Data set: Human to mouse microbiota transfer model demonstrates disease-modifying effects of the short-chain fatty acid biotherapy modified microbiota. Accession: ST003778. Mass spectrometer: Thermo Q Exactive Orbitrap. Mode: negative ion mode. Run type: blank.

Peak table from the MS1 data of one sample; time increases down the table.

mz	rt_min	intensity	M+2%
381.8706	6.42	4.3e4	-
662.7650	6.42	3.8e4	-
361.8739	6.42	3.7e4	-
738.7548	6.42	3.6e4	-
473.8579	6.44	4.7e4	-
375.8682	6.45	1.2e5	-
401.3691	6.47	6.0e4	-
522.8052	6.53	1.4e5	-
402.8719	6.53	6.0e4	-
526.8370	6.53	3.8e4	-
100.9782	6.53	3.8e4	-
371.8720	6.53	3.6e4	-
348.3873	6.55	7.3e4	-
100.9966	6.55	4.5e4	-
408.8543	6.57	1.6e5	-
431.8675	6.57	5.9e4	-
176.9757	6.58	5.5e4	-
145.9786	6.58	5.2e4	-
668.7642	6.58	4.1e4	-
746.7427	6.58	3.7e4	-
946.6600	6.60	5.9e4	-
802.7400	6.63	6.4e4	-
368.8846	6.63	4.9e4	-
145.9706	6.70	1.2e5	-
335.8994	6.70	6.6e4	-
401.8708	6.71	1.0e5	-
568.8315	6.71	5.3e4	-
559.8133	6.73	7.2e4	-
441.8628	6.74	4.3e4	-
424.8547	6.76	4.4e4	-
175.0619	6.76	3.8e4	-
97.0406	6.79	1.0e5	-
111.0562	6.79	8.7e4	-
562.7966	6.79	7.7e4	-
136.0515	6.79	7.3e4	-
107.0361	6.81	1.2e5	-
579.8126	6.81	5.8e4	-
246.9422	6.84	4.8e4	-
248.8948	6.84	3.7e4	-
115.0009	6.86	1.3e5	-
250.9396	6.86	6.2e4	-
368.3833	6.87	5.0e4	-
85.9994	6.89	6.9e4	-
392.8546	6.89	4.2e4	-
652.7866	6.92	8.9e4	-
348.8854	6.92	5.7e4	-
336.8971	6.94	7.0e4	-
118.9516	6.96	4.1e4	-
122.0364	6.97	5.2e4	-
100.9737	6.99	4.1e4	-
507.8345	6.99	3.9e4	-
718.7596	7.00	1.4e5	-
185.9712	7.00	4.5e4	-
242.9473	7.00	4.1e4	-
100.9926	7.00	3.8e4	-
758.7517	7.04	4.0e4	-
321.8930	7.04	3.6e4	-
419.8734	7.05	6.3e4	-
435.8468	7.05	4.2e4	-
109.9957	7.05	3.9e4	-
91.0300	7.15	1.3e5	-
257.2392	7.16	7.5e4	-
560.8103	7.16	4.5e4	-
189.9427	7.21	6.2e4	-
313.9085	7.23	7.7e4	-
100.9969	7.26	3.9e4	-
355.1874	7.26	3.7e4	-
172.0625	7.28	1.7e5	-
134.0722	7.28	1.6e5	-
124.0515	7.28	1.6e5	-
162.0673	7.28	1.4e5	-
175.0624	7.28	1.4e5	-
107.0250	7.28	1.3e5	-
95.0250	7.28	1.3e5	-
140.0465	7.28	1.3e5	-
161.0830	7.28	1.2e5	-
189.0780	7.28	1.2e5	-
149.0467	7.28	1.2e5	-
198.0783	7.28	1.2e5	-
146.0722	7.28	1.1e5	-
104.0253	7.28	1.1e5	-
116.0253	7.28	1.1e5	-
144.0566	7.28	1.0e5	-
225.0889	7.28	1.0e5	-
160.0623	7.28	9.6e4	-
108.0202	7.28	9.5e4	-
379.8811	7.28	8.4e4	-
190.0733	7.28	8.3e4	-
135.0671	7.28	8.3e4	-
213.0891	7.28	8.2e4	-
108.0566	7.28	7.9e4	-
158.0465	7.28	7.7e4	-
216.0884	7.28	7.2e4	-
113.0355	7.28	6.2e4	-
164.0829	7.28	6.2e4	-
135.0563	7.28	5.9e4	-
212.0936	7.28	5.8e4	-
125.0719	7.28	5.8e4	-
114.0195	7.28	5.6e4	-
204.0891	7.28	5.5e4	-
